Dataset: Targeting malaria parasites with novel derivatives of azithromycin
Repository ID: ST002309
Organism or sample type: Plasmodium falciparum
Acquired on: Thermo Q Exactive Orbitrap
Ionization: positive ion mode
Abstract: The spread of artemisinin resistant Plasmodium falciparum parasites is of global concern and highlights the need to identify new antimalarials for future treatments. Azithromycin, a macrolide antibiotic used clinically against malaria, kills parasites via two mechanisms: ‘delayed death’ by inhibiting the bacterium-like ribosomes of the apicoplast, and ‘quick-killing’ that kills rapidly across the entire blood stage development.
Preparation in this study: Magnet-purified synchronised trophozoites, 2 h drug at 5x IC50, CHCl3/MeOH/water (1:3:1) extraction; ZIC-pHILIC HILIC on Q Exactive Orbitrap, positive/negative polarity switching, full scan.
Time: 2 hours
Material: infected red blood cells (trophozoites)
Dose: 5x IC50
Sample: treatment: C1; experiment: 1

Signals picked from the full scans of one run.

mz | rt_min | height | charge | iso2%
1041.766 | 8.55 | 7.7e4 | - | -
188.032 | 8.55 | 5.6e4 | - | -
304.155 | 8.55 | 4.6e4 | - | -
95.060 | 8.55 | 4.4e4 | - | -
1137.742 | 8.55 | 2.7e4 | - | -
885.793 | 8.57 | 5.6e4 | - | -
1231.710 | 8.57 | 3.8e4 | - | -
1032.751 | 8.57 | 3.7e4 | - | -
328.138 | 8.57 | 3.0e4 | - | -
400.700 | 8.57 | 2.9e4 | - | -
227.152 | 8.58 | 5.9e4 | - | -
748.328 | 8.58 | 5.0e4 | - | -
801.311 | 8.58 | 4.4e4 | - | -
790.822 | 8.58 | 4.0e4 | - | -
298.151 | 8.58 | 3.7e4 | - | -
146.081 | 8.58 | 3.6e4 | - | -
277.180 | 8.58 | 3.1e4 | - | -
312.217 | 8.58 | 3.1e4 | - | -
412.795 | 8.58 | 3.1e4 | - | -
163.075 | 8.58 | 3.0e4 | - | -
787.601 | 8.58 | 3.0e4 | - | -
327.008 | 8.60 | 4.2e4 | - | -
592.832 | 8.60 | 3.8e4 | - | -
685.829 | 8.62 | 9.6e4 | - | -
559.857 | 8.62 | 5.8e4 | - | -
664.347 | 8.62 | 5.4e4 | 2 | -
239.114 | 8.62 | 4.4e4 | - | -
217.068 | 8.62 | 3.5e4 | - | -
782.775 | 8.62 | 2.8e4 | - | -
1083.754 | 8.63 | 6.6e4 | - | -
1172.060 | 8.63 | 3.9e4 | - | -
969.778 | 8.63 | 3.8e4 | - | -
263.147 | 8.63 | 3.6e4 | - | -
927.782 | 8.63 | 3.6e4 | - | -
948.767 | 8.65 | 4.8e4 | - | -
350.218 | 8.65 | 4.6e4 | - | -
340.191 | 8.65 | 3.5e4 | - | -
340.803 | 8.65 | 3.3e4 | - | -
165.055 | 8.65 | 3.2e4 | - | -
183.102 | 8.65 | 2.8e4 | - | -
187.144 | 8.65 | 2.8e4 | - | -
831.811 | 8.66 | 1.5e5 | - | -
128.071 | 8.66 | 4.4e4 | - | -
190.107 | 8.66 | 4.1e4 | - | -
1167.738 | 8.66 | 3.1e4 | - | -
633.347 | 8.66 | 3.0e4 | - | -
663.848 | 8.68 | 1.5e5 | - | -
262.645 | 8.68 | 9.4e4 | - | -
537.874 | 8.68 | 7.8e4 | - | -
1063.752 | 8.68 | 6.5e4 | - | -
636.793 | 8.68 | 3.0e4 | - | -
843.301 | 8.70 | 6.1e4 | 2 | -
304.248 | 8.70 | 3.8e4 | - | -
499.827 | 8.70 | 2.6e4 | - | -
621.856 | 8.71 | 1.4e5 | - | -
790.320 | 8.71 | 5.3e4 | - | -
464.836 | 8.71 | 4.2e4 | - | -
227.212 | 8.71 | 3.5e4 | - | -
132.102 | 8.71 | 3.1e4 | - | -
498.402 | 8.71 | 3.1e4 | - | -
277.730 | 8.71 | 3.0e4 | - | -
1053.761 | 8.73 | 4.3e4 | - | -
958.285 | 8.73 | 4.1e4 | - | -
760.790 | 8.73 | 3.8e4 | - | -
272.160 | 8.74 | 4.7e4 | - | -
326.280 | 8.74 | 3.2e4 | - | -
435.333 | 8.74 | 2.7e4 | - | -
344.164 | 8.76 | 7.4e4 | - | -
1074.740 | 8.76 | 6.4e4 | - | -
912.785 | 8.76 | 3.0e4 | - | -
1231.710 | 8.78 | 4.3e4 | - | -
698.791 | 8.78 | 3.9e4 | - | -
231.134 | 8.78 | 2.8e4 | - | -
413.790 | 8.79 | 6.2e4 | - | -
146.081 | 8.79 | 3.3e4 | - | -
674.837 | 8.81 | 1.4e5 | - | -
759.821 | 8.81 | 3.6e4 | - | -
1094.749 | 8.82 | 8.5e4 | - | -
748.330 | 8.82 | 4.9e4 | - | -
706.340 | 8.82 | 4.7e4 | - | -
915.793 | 8.84 | 9.4e4 | - | -
340.204 | 8.84 | 4.9e4 | - | -
329.182 | 8.84 | 4.2e4 | - | -
622.356 | 8.84 | 4.1e4 | - | -
132.065 | 8.86 | 7.4e4 | - | -
309.164 | 8.86 | 6.8e4 | - | -
340.328 | 8.86 | 3.9e4 | - | -
844.773 | 8.86 | 2.9e4 | - | -
227.213 | 8.86 | 2.6e4 | - | -
614.810 | 8.87 | 3.9e4 | - | -
528.855 | 8.87 | 3.8e4 | - | -
948.109 | 8.87 | 3.5e4 | - | -
1172.059 | 8.87 | 3.3e4 | - | -
601.847 | 8.90 | 9.0e4 | - | -
1105.737 | 8.90 | 6.2e4 | - | -
475.873 | 8.90 | 5.3e4 | - | -
1262.712 | 8.90 | 3.9e4 | - | -
497.856 | 8.90 | 3.5e4 | - | -
1242.702 | 8.90 | 3.1e4 | - | -
940.777 | 8.90 | 2.6e4 | - | -
